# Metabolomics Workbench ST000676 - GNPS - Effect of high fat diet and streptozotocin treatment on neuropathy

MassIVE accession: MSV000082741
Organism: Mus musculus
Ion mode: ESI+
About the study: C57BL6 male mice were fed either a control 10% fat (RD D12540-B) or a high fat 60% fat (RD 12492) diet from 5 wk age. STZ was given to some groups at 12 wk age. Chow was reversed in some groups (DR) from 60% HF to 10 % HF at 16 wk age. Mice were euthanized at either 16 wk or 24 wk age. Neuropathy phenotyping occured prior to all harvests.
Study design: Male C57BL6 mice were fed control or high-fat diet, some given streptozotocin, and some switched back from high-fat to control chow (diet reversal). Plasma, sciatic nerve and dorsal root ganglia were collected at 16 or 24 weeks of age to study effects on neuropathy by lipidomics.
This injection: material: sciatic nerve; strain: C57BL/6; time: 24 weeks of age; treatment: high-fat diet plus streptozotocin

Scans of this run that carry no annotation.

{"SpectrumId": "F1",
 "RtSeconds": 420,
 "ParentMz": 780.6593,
 "mz_values": [262.254,264.269,282.280,582.560,584.575,600.572,618.582,639.553,762.626],
 "intensity_values": [35,204,22,140,23,461,75,38,999]}

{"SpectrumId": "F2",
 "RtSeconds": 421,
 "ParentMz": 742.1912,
 "mz_values": [184.073,264.270,339.300,562.557,601.519,603.559,627.535,724.612,724.646,725.520],
 "intensity_values": [50,301,73,470,369,132,277,999,106,46]}

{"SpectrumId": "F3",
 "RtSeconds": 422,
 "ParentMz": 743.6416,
 "mz_values": [184.073,264.270,265.269,545.548,562.560,563.560,602.521,603.533,628.536,725.607],
 "intensity_values": [75,117,85,78,85,359,371,743,174,999]}

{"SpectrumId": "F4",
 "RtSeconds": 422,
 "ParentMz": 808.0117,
 "mz_values": [184.073,262.252,263.256,609.580,625.521,626.588,627.589,645.605,749.586,789.642],
 "intensity_values": [103,146,90,114,41,69,400,75,60,999]}

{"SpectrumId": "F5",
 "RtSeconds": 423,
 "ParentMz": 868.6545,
 "mz_values": [184.073,683.595,810.599],
 "intensity_values": [82,533,999]}

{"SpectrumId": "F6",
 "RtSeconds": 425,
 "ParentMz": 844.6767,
 "mz_values": [184.073,659.596,786.601],
 "intensity_values": [46,999,388]}

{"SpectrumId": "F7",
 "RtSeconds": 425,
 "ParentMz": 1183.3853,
 "mz_values": [937.110,993.653,1050.192,1087.339,1120.361,1120.695,1123.730,1173.262,1177.710,1183.385],
 "intensity_values": [81,71,82,89,405,151,68,105,94,999]}

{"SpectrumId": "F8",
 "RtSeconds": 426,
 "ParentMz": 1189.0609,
 "mz_values": [993.658,1050.192,1087.338,1120.356,1120.692,1173.262,1177.716,1183.385,1183.721,1189.057],
 "intensity_values": [62,61,66,304,92,63,87,999,298,120]}

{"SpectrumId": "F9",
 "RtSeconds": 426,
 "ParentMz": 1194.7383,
 "mz_values": [289.152,1087.334,1120.363,1120.695,1173.257,1177.711,1183.385,1183.723,1189.058,1194.742],
 "intensity_values": [51,55,280,92,60,82,999,319,106,56]}

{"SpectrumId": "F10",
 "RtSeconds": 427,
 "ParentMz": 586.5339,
 "mz_values": [239.234,285.233,285.255,313.273,341.303,551.499,569.504,586.533],
 "intensity_values": [24,25,67,519,89,999,113,472]}

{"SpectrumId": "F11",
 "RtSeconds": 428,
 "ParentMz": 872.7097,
 "mz_values": [184.073,685.617,686.616,687.620,814.619,872.699],
 "intensity_values": [96,91,188,999,47,964]}

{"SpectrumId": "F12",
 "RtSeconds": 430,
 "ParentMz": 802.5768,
 "mz_values": [184.074,390.278,413.304,522.354,536.313,622.599,661.553,744.591,770.593,802.580],
 "intensity_values": [75,83,213,51,21,18,93,300,18,999]}

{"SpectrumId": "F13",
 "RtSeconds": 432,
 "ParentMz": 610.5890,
 "mz_values": [59.063,252.268,264.268,282.278,338.274,562.553,574.550,575.486,592.563,610.582],
 "intensity_values": [64,85,366,47,27,86,264,84,999,754]}

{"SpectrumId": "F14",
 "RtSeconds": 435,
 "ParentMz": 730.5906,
 "mz_values": [339.290,340.294,341.296,390.276,391.280,392.283,463.300,588.542,589.545,712.553],
 "intensity_values": [661,999,621,349,570,344,72,90,619,85]}

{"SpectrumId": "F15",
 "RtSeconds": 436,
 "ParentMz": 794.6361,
 "mz_values": [184.073,250.252,262.253,264.269,596.571,614.587,632.588,653.549,776.637,792.080],
 "intensity_values": [667,47,78,46,88,350,34,999,908,37]}

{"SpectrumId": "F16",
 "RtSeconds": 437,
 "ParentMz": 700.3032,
 "mz_values": [264.271,311.264,313.267,313.289,337.267,364.251,388.270,390.284,559.520],
 "intensity_values": [110,617,999,360,311,129,200,245,400]}

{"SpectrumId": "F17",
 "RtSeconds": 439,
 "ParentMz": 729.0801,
 "mz_values": [292.300,305.284,339.289,340.294,390.276,391.280,462.298,587.539,588.543,710.549],
 "intensity_values": [68,34,999,182,605,107,87,315,123,51]}

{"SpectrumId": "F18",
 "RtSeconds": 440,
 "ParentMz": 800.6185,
 "mz_values": [184.074,337.273,341.306,602.576,603.532,619.586,620.588,621.545,782.637,800.623],
 "intensity_values": [115,70,86,77,143,28,109,41,386,999]}

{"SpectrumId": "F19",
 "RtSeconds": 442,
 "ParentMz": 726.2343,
 "mz_values": [303.273,337.279,339.290,388.259,390.279,392.304,462.301,585.528,708.552],
 "intensity_values": [39,203,999,351,178,30,65,491,80]}

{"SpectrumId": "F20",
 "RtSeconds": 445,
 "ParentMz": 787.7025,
 "mz_values": [184.074,185.076,186.079,769.637],
 "intensity_values": [999,141,41,116]}

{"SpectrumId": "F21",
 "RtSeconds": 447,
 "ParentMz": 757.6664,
 "mz_values": [264.268,265.272,559.564,576.570,577.576,595.586,739.629],
 "intensity_values": [150,112,105,77,396,55,999]}

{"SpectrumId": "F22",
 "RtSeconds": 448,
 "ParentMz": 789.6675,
 "mz_values": [86.097,125.000,184.073,184.856,184.961,185.075,524.369,525.373,606.552,787.102],
 "intensity_values": [40,91,999,39,63,391,43,59,30,253]}

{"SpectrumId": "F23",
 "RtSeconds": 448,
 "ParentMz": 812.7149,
 "mz_values": [124.999,184.073,185.076,614.586,632.596,794.659,810.078],
 "intensity_values": [39,999,300,26,40,231,76]}

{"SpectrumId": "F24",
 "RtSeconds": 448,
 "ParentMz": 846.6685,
 "mz_values": [184.073,661.612,788.616],
 "intensity_values": [102,367,999]}

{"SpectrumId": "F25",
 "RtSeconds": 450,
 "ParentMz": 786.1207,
 "mz_values": [125.001,184.074,185.078,264.268,588.571,605.594,606.576,624.588,767.646,768.635],
 "intensity_values": [31,999,28,59,143,34,181,28,123,566]}

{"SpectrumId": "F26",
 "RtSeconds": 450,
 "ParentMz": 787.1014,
 "mz_values": [184.073,185.076,264.269,576.575,588.568,589.576,606.580,607.582,768.635,769.636],
 "intensity_values": [999,52,76,29,122,43,148,58,441,175]}

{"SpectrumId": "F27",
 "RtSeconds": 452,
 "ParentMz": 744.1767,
 "mz_values": [184.074,339.291,340.294,353.307,354.314,404.293,405.287,602.564,603.534,629.541],
 "intensity_values": [218,251,271,82,45,116,107,210,999,71]}

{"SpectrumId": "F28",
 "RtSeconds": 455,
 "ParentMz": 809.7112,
 "mz_values": [262.253,263.257,264.269,265.272,610.590,611.595,628.603,629.605,647.616,791.657],
 "intensity_values": [71,45,101,66,29,161,96,480,84,999]}

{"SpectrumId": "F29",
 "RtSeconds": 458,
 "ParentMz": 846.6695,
 "mz_values": [184.074,661.612,788.616],
 "intensity_values": [96,667,999]}

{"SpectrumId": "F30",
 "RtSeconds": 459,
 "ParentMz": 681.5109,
 "mz_values": [440.211,495.265,496.270,551.324,552.332,607.387,608.395,663.454,664.456],
 "intensity_values": [23,56,120,55,173,46,294,25,999]}

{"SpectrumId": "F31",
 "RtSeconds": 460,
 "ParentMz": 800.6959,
 "mz_values": [184.074,185.077,264.269,590.587,602.587,604.601,620.598,638.608,659.587,782.651],
 "intensity_values": [254,38,141,71,346,43,652,517,45,999]}

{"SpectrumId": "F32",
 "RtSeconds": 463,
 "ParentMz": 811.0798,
 "mz_values": [184.073,264.268,266.285,284.295,612.604,630.618,631.623,648.629,649.632,792.670],
 "intensity_values": [27,34,22,47,50,769,34,999,64,106]}

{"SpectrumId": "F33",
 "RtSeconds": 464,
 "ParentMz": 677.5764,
 "mz_values": [59.062,262.225,263.232,379.286,380.287,382.300,572.484,600.521,660.525],
 "intensity_values": [608,59,74,705,789,279,44,999,504]}

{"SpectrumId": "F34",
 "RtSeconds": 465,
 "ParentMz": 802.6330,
 "mz_values": [184.073,264.268,265.271,603.590,604.593,605.547,621.600,622.604,784.656,802.642],
 "intensity_values": [160,54,52,66,194,40,84,244,739,999]}

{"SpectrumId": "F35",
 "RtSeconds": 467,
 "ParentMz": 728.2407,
 "mz_values": [264.266,265.252,305.277,339.289,390.278,392.290,587.533,587.561,710.540,710.642],
 "intensity_values": [27,33,21,999,531,49,223,126,66,33]}

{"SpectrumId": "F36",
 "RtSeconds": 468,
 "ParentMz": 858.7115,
 "mz_values": [184.074,659.575,673.606,678.680,679.642,757.563,782.623,813.735,841.692,858.706],
 "intensity_values": [65,19,191,39,23,20,37,21,39,999]}

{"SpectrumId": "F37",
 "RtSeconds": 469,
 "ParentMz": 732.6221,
 "mz_values": [339.289,340.293,341.296,392.292,393.296,394.299,463.299,590.557,591.562,714.569],
 "intensity_values": [697,999,655,390,602,381,88,107,657,100]}

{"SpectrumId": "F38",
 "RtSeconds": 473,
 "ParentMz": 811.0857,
 "mz_values": [264.269,282.280,600.608,612.607,614.623,630.617,631.625,648.629,792.669,793.673],
 "intensity_values": [287,66,56,317,63,801,76,127,999,171]}

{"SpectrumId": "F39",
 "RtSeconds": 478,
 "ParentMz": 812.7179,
 "mz_values": [264.269,265.272,266.275,613.612,614.615,630.616,631.621,632.626,650.640,794.675],
 "intensity_values": [101,97,33,39,112,62,130,420,180,999]}

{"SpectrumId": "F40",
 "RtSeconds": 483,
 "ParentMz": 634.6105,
 "mz_values": [252.267,264.268,282.282,291.229,370.357,604.598,616.599,616.633,617.418,634.606],
 "intensity_values": [33,148,30,5,8,48,127,24,9,999]}

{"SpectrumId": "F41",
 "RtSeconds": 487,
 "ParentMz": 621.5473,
 "mz_values": [262.251,263.258,337.270,339.289,340.288,341.302,585.564,603.536,603.585,621.551],
 "intensity_values": [138,140,198,457,84,121,65,916,570,999]}

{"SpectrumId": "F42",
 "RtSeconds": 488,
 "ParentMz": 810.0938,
 "mz_values": [262.252,264.268,392.294,393.296,417.334,418.339,630.614,648.627,668.606,792.669],
 "intensity_values": [99,84,366,291,708,891,586,125,364,999]}

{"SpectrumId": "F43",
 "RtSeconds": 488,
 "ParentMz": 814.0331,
 "mz_values": [125.000,184.073,284.295,615.627,632.631,633.637,650.643,651.648,795.676,811.087],
 "intensity_values": [43,999,27,24,98,498,146,846,142,53]}

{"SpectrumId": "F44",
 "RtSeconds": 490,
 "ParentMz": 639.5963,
 "mz_values": [337.273,338.277,339.289,340.292,341.305,342.308,603.537,604.537,622.551],
 "intensity_values": [202,234,44,50,234,272,25,999,65]}

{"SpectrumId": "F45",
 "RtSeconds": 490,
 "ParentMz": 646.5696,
 "mz_values": [262.254,264.268,287.234,341.301,342.305,610.580,610.606,611.532,628.600,629.547],
 "intensity_values": [145,185,52,36,33,42,45,59,999,137]}

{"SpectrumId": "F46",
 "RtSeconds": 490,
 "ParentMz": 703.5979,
 "mz_values": [59.063,184.074,280.271,339.288,340.294,364.260,365.265,390.277,419.265,562.521],
 "intensity_values": [210,923,176,999,864,301,297,143,363,467]}

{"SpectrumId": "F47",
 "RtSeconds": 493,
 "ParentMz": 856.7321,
 "mz_values": [395.350,618.621,658.641,659.597,675.649,676.649,694.662,780.669,838.702,856.724],
 "intensity_values": [34,42,94,85,36,130,35,96,492,999]}

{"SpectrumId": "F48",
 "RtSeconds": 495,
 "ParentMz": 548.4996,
 "mz_values": [107.049,149.059,163.114,167.071,219.165,419.348,475.414,531.454,531.490,548.498],
 "intensity_values": [145,274,54,175,45,805,999,46,143,818]}

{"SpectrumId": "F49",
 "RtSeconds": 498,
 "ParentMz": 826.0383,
 "mz_values": [262.254,263.257,627.626,642.620,644.639,645.636,663.646,664.664,766.620,807.687],
 "intensity_values": [97,73,104,27,34,376,51,28,29,999]}

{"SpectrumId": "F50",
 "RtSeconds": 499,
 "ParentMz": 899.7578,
 "mz_values": [88.112,614.614,632.633,650.645,714.641,794.683,812.695,836.688,841.698,841.732],
 "intensity_values": [61,76,304,70,264,999,539,107,154,108]}

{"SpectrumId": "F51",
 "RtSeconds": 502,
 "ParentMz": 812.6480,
 "mz_values": [252.268,264.268,282.279,602.622,614.620,616.637,632.631,650.641,794.683,796.533],
 "intensity_values": [44,153,59,80,276,85,578,169,999,55]}

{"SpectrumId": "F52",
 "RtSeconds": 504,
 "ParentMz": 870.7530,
 "mz_values": [59.063,184.073,264.269,614.622,632.632,650.641,794.685,812.696,867.963,870.742],
 "intensity_values": [42,33,40,43,180,32,410,131,19,999]}

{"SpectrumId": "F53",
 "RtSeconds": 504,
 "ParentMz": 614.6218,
 "mz_values": [264.269,313.272,327.291,341.303,579.532,597.546,612.667,614.619],
 "intensity_values": [592,235,47,284,628,38,13,999]}

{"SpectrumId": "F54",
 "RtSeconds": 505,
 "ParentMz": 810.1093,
 "mz_values": [390.281,392.298,419.344,421.365,629.602,630.611,648.625,669.623,792.654,792.692],
 "intensity_values": [247,515,566,999,221,526,281,330,346,512]}

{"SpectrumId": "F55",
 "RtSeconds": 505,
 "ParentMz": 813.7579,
 "mz_values": [184.074,264.269,265.272,614.623,615.627,617.642,632.634,633.636,651.648,795.688],
 "intensity_values": [67,128,95,43,205,39,144,502,113,999]}

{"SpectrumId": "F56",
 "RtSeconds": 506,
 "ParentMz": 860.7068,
 "mz_values": [184.073,599.500,645.638,661.611,663.642,675.628,802.661,815.695,825.696,843.714],
 "intensity_values": [127,52,111,151,91,999,639,40,611,450]}

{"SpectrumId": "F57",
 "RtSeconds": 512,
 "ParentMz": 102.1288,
 "mz_values": [58.068,60.048,60.084,84.083,102.128],
 "intensity_values": [28,999,208,21,711]}

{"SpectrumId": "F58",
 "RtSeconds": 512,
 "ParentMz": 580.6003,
 "mz_values": [240.266,268.300,286.301,286.313,301.142,302.152,312.328,562.441,562.592,580.597],
 "intensity_values": [13,187,7,38,26,28,72,6,242,999]}

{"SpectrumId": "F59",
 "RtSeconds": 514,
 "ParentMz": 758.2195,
 "mz_values": [184.075,281.054,339.291,341.017,355.072,415.031,420.320,429.082,503.112,758.219],
 "intensity_values": [41,153,54,78,46,73,61,77,106,999]}

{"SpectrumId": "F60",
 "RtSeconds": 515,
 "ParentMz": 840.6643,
 "mz_values": [184.075,655.576,657.602,657.652,660.662,678.671,780.617,781.614,822.689,822.722],
 "intensity_values": [44,36,116,29,516,999,42,443,39,37]}

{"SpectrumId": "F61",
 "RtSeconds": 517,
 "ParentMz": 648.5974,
 "mz_values": [250.253,262.252,264.268,265.276,287.243,361.271,613.560,628.617,630.613,631.571],
 "intensity_values": [36,213,96,50,41,29,97,28,999,175]}

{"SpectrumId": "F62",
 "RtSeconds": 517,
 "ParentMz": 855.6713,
 "mz_values": [184.072,661.612,683.599,713.641,714.646,807.589,844.679,845.683,855.670],
 "intensity_values": [90,14,33,46,584,66,530,30,999]}

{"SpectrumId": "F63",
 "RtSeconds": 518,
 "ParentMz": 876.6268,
 "mz_values": [184.073,504.354,577.514,603.543,689.644,690.643,691.646,735.630,817.622,818.658],
 "intensity_values": [73,39,39,35,95,103,889,58,35,999]}

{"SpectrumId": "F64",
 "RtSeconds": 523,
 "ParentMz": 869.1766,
 "mz_values": [184.073,684.600,685.601,808.588,809.595,844.676,845.684,866.661,867.663,869.178],
 "intensity_values": [815,154,388,165,592,905,695,999,905,723]}

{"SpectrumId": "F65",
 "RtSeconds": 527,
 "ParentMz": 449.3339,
 "mz_values": [59.063,336.186,366.187,368.345,386.356,414.344,419.338,449.341],
 "intensity_values": [599,55,19,64,13,26,55,999]}

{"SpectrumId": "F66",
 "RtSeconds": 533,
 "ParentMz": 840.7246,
 "mz_values": [184.073,264.268,396.427,642.654,655.573,660.662,678.669,781.629,822.718,840.716],
 "intensity_values": [23,135,18,81,21,328,41,33,744,999]}

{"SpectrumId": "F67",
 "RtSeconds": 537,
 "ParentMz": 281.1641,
 "mz_values": [121.029,122.032,123.037,149.023,150.026,151.028,205.089,206.088,207.092,281.166],
 "intensity_values": [39,46,34,601,890,999,28,64,185,189]}

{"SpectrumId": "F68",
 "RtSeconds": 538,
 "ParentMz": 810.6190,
 "mz_values": [184.074,264.268,537.456,549.493,612.610,627.543,630.621,648.630,751.525,792.668],
 "intensity_values": [113,263,49,52,118,70,631,97,142,999]}

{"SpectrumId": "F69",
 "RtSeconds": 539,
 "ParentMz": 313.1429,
 "mz_values": [57.075,65.042,91.054,149.025,205.086,271.167,271.234,296.236],
 "intensity_values": [36,31,755,999,325,62,109,73]}

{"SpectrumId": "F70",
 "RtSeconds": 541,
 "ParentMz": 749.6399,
 "mz_values": [59.063,184.070,185.078,296.296,339.295,452.389,578.514,608.556,732.573,732.618],
 "intensity_values": [363,937,122,619,414,191,541,999,487,244]}

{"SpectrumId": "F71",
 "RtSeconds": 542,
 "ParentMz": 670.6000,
 "mz_values": [239.230,383.314,397.331,551.505,565.497,565.526,670.603],
 "intensity_values": [15,19,594,326,16,46,999]}

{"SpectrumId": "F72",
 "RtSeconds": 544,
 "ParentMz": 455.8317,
 "mz_values": [163.019,321.211,339.213,407.301,407.331,445.273,455.830],
 "intensity_values": [30,999,28,74,158,22,477]}

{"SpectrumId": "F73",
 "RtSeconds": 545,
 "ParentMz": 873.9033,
 "mz_values": [86.098,125.001,184.073,184.962,185.076,608.461,609.467,690.643,870.924],
 "intensity_values": [33,86,999,49,351,37,64,32,309]}

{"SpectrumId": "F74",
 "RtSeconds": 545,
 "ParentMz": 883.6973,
 "mz_values": [184.073,711.625,835.612,872.709,873.710,883.694],
 "intensity_values": [90,59,119,999,68,273]}

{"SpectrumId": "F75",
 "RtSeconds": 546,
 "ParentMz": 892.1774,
 "mz_values": [504.344,575.505,576.501,590.453,591.463,689.647,707.999,856.749,874.756,892.183],
 "intensity_values": [53,21,35,55,18,21,21,80,34,999]}

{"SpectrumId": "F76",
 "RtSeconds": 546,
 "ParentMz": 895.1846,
 "mz_values": [146.982,184.073,689.635,690.643,711.624,712.627,835.615,836.611,891.837,895.190],
 "intensity_values": [100,33,290,44,753,169,999,380,41,361]}

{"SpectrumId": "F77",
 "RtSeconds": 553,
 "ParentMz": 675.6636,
 "mz_values": [360.352,640.627,658.638,675.665],
 "intensity_values": [221,999,33,124]}

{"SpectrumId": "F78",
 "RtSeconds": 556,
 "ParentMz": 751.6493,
 "mz_values": [59.063,88.114,362.261,362.277,610.511,610.564,708.513,749.242,751.653],
 "intensity_values": [97,30,10,10,102,14,29,30,999]}

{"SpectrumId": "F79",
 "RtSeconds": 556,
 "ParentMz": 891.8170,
 "mz_values": [573.486,574.490,575.503,576.504,578.522,600.506,601.520,602.520,856.747,874.758],
 "intensity_values": [124,250,80,184,78,135,113,300,999,118]}

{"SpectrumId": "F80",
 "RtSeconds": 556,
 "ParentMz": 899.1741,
 "mz_values": [125.000,184.074,599.510,601.520,881.760,895.862,899.173],
 "intensity_values": [33,999,36,29,90,40,98]}

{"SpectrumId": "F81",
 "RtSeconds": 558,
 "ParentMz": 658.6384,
 "mz_values": [360.350,640.628,658.643],
 "intensity_values": [161,999,148]}

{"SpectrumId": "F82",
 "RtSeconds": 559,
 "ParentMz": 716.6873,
 "mz_values": [59.063,184.078,339.290,378.279,575.489,575.516,601.516,628.542,699.465,716.690],
 "intensity_values": [209,15,109,50,53,65,293,24,22,999]}

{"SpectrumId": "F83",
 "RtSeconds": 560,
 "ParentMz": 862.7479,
 "mz_values": [549.486,563.464,565.482,575.500,577.518,589.482,591.497,603.540,845.717,862.740],
 "intensity_values": [27,142,72,170,59,227,92,31,72,999]}

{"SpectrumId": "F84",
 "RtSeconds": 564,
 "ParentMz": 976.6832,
 "mz_values": [711.623,835.623,894.690,976.693],
 "intensity_values": [26,45,515,999]}

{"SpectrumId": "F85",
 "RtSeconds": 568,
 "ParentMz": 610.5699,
 "mz_values": [252.269,264.269,309.277,328.321,337.314,562.550,574.553,575.523,592.566,610.578],
 "intensity_values": [59,347,88,29,105,71,257,46,999,448]}

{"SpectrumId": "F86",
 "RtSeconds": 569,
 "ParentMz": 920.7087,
 "mz_values": [601.518,602.520,603.527,604.537,605.542,737.640,861.627,885.780,903.791,920.712],
 "intensity_values": [26,90,121,37,43,42,84,233,51,999]}

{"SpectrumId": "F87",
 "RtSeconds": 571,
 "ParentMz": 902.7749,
 "mz_values": [184.073,601.513,602.518,603.529,717.676,844.676,885.764,894.689,895.683,896.694],
 "intensity_values": [88,51,48,281,74,999,96,95,143,67]}

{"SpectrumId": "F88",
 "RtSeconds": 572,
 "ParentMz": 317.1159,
 "mz_values": [88.115,123.083,256.976,257.253,300.251,317.118],
 "intensity_values": [118,21,105,45,24,999]}

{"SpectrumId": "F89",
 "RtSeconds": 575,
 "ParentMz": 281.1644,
 "mz_values": [121.030,123.034,149.023,150.026,151.028,205.084,206.090,207.092,281.166],
 "intensity_values": [33,39,488,795,999,26,82,189,249]}

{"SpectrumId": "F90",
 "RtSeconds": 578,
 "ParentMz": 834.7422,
 "mz_values": [88.114,184.074,523.470,561.448,575.497,577.517,603.531,817.682],
 "intensity_values": [79,77,46,112,966,999,541,66]}

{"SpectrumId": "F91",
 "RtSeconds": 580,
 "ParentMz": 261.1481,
 "mz_values": [82.997,98.976,99.983,102.091,139.998,141.007,158.997,160.000,201.063,244.121],
 "intensity_values": [186,999,272,206,195,363,257,601,770,318]}

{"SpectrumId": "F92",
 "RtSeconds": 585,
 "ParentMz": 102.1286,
 "mz_values": [57.074,58.067,60.047,60.083,74.098,102.128],
 "intensity_values": [26,74,784,288,37,999]}

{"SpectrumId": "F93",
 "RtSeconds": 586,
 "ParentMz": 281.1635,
 "mz_values": [121.029,122.032,123.034,149.022,150.026,151.028,205.083,206.089,207.091,281.163],
 "intensity_values": [44,35,34,565,838,999,39,100,158,256]}

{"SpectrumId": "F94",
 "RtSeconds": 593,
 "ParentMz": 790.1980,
 "mz_values": [125.002,184.073,185.075,186.083,517.418,545.453,604.560,605.552,787.046,787.129],
 "intensity_values": [36,991,120,41,98,35,37,999,42,42]}

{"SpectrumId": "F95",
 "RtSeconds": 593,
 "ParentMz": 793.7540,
 "mz_values": [494.429,495.442,496.445,519.441,520.445,522.460,547.472,548.476,575.504,576.507],
 "intensity_values": [484,502,751,538,909,689,410,856,419,999]}

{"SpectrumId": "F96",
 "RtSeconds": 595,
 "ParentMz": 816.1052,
 "mz_values": [124.998,184.072,185.078,797.694],
 "intensity_values": [29,999,32,20]}

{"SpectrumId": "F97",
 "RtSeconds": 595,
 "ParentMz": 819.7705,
 "mz_values": [520.444,521.455,522.458,546.459,547.471,548.473,573.487,574.490,576.505,602.522],
 "intensity_values": [560,679,875,449,739,999,550,892,499,593]}

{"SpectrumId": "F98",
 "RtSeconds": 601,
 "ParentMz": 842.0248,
 "mz_values": [184.072,505.500,547.505,559.466,573.482,575.496,661.686,687.633,823.687,823.724],
 "intensity_values": [999,57,60,60,46,61,66,84,55,92]}

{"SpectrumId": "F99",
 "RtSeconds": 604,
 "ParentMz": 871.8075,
 "mz_values": [572.474,573.486,574.489,575.501,576.504,597.486,598.490,599.503,600.505,854.728],
 "intensity_values": [380,593,759,578,756,496,726,324,551,999]}

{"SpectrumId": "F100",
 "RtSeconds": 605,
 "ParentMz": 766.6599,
 "mz_values": [264.270,493.433,521.450,574.590,586.586,588.603,604.595,625.521,651.534,766.655],
 "intensity_values": [112,14,8,14,87,13,32,24,11,999]}
